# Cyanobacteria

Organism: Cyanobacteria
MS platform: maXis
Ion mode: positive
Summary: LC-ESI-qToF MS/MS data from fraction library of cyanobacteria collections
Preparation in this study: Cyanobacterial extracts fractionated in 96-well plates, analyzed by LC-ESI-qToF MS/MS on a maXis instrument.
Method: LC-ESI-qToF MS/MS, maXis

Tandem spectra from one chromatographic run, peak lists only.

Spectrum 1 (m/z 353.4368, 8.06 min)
351.245 0.89
338.348 0.46
336.299 0.52
335.291 1.00
334.310 0.33
331.313 0.41
317.283 0.34
292.864 0.32
288.914 0.43
270.187 0.36
269.115 0.36
268.169 0.35
265.138 0.37
238.218 0.34
213.201 0.39
211.172 0.77
210.181 0.61
205.189 0.41
198.179 0.34
156.178 0.36
142.155 0.54
83.961 0.34

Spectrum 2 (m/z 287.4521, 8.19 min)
285.337 0.55
278.106 0.49
277.171 0.68
269.303 0.63
268.303 0.55
244.201 0.59
220.929 0.53
210.900 0.53
201.181 0.50
176.004 0.59
153.093 1.00
101.959 0.66

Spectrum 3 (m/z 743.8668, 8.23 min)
741.482 1.00
740.549 0.42
740.473 0.56
706.845 0.33
700.427 0.40
679.733 0.35
673.099 0.36
649.091 0.33
644.769 0.52
585.352 0.33
559.349 0.31
541.882 0.35
523.167 0.41
485.277 0.32
431.197 0.33
413.933 0.35
341.218 0.31
221.047 0.37
153.125 0.31
147.092 0.34
136.008 0.37
135.113 0.34

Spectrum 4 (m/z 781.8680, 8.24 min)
779.518 0.51
769.586 0.23
763.498 0.20
762.504 0.20
667.327 0.29
655.107 0.21
608.855 0.20
608.280 0.22
530.337 0.20
502.830 0.20
485.189 0.19
466.874 0.22
421.244 0.22
420.240 0.24
419.231 1.00
374.194 0.24
300.190 0.19
239.923 0.19
226.950 0.43
217.981 0.25
187.111 0.28
159.081 0.29

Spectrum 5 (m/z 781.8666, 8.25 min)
779.510 0.40
767.914 0.22
655.218 0.22
649.678 0.19
642.280 0.24
569.326 0.19
521.126 0.19
420.234 0.28
419.238 1.00
409.259 0.19
390.936 0.24
390.322 0.23
385.242 0.20
376.337 0.20
349.266 0.22
329.056 0.20
226.953 0.41
210.932 0.25
181.061 0.28
173.113 0.23
165.090 0.19
158.959 0.37

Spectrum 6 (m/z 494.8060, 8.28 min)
473.691 0.23
470.030 0.20
466.723 0.29
461.660 0.20
461.288 0.24
453.250 0.30
449.889 0.20
428.890 0.29
424.893 0.28
399.326 0.24
356.909 0.43
331.185 0.20
323.091 0.28
288.922 1.00
281.918 0.31
278.999 0.23
278.090 0.21
256.296 0.20
228.934 0.20
226.950 0.33
220.929 0.24
156.977 0.24

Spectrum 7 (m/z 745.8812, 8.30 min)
744.331 0.07
743.608 0.11
743.505 1.00
742.501 0.14
741.473 0.07
706.786 0.08
678.898 0.07
631.444 0.07
630.399 0.07
616.340 0.08
586.301 0.11
531.336 0.08
496.851 0.09
459.316 0.09
435.173 0.08
434.874 0.08
430.920 0.08
429.270 0.07
392.898 0.09
379.281 0.08
368.034 0.07
226.951 0.12

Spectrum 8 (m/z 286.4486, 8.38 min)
284.286 1.00
268.209 0.48
263.947 0.85
257.931 0.54
254.148 0.56
244.258 0.60
244.236 0.54
240.904 0.44
172.099 0.52
162.970 0.45
149.092 0.45
103.021 0.60
87.915 0.51

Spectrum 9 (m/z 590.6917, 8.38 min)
587.541 0.15
577.519 0.16
573.347 0.15
549.129 0.15
523.168 0.15
430.286 0.14
421.257 0.15
420.249 0.15
377.319 0.15
334.166 0.14
319.056 0.15
298.318 0.16
281.149 0.14
280.215 0.18
280.151 1.00
278.140 0.19
235.124 0.25
183.100 0.32
178.120 0.18
178.094 0.15
176.069 0.20
131.083 0.16

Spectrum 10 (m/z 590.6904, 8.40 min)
588.556 0.16
577.307 0.11
572.398 0.11
544.391 0.11
526.180 0.12
524.256 0.11
494.304 0.12
377.312 0.12
376.313 0.31
334.160 0.15
309.287 0.11
282.166 0.11
281.155 0.38
280.150 1.00
279.143 0.12
273.115 0.13
260.130 0.16
235.125 0.11
226.140 0.11
183.096 0.37
176.067 0.64
114.032 0.12

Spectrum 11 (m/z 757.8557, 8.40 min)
755.481 1.00
749.712 0.38
744.160 0.28
740.469 0.54
737.464 0.32
689.313 0.30
647.368 0.35
559.358 0.28
549.011 0.43
508.818 0.28
483.284 0.31
392.310 0.28
368.081 0.28
359.187 0.28
350.891 0.30
347.180 0.66
298.910 0.28
288.935 0.28
288.157 0.31
245.107 0.38
222.098 0.37
217.077 0.30

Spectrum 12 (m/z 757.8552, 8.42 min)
755.471 1.00
739.469 0.18
713.903 0.14
666.702 0.13
645.376 0.17
625.881 0.13
621.969 0.13
618.822 0.22
614.050 0.15
596.836 0.14
591.385 0.13
563.303 0.14
554.848 0.20
494.896 0.14
448.814 0.14
412.913 0.13
391.214 0.35
386.119 0.14
335.227 0.17
226.955 0.25
194.105 0.14
158.965 0.15
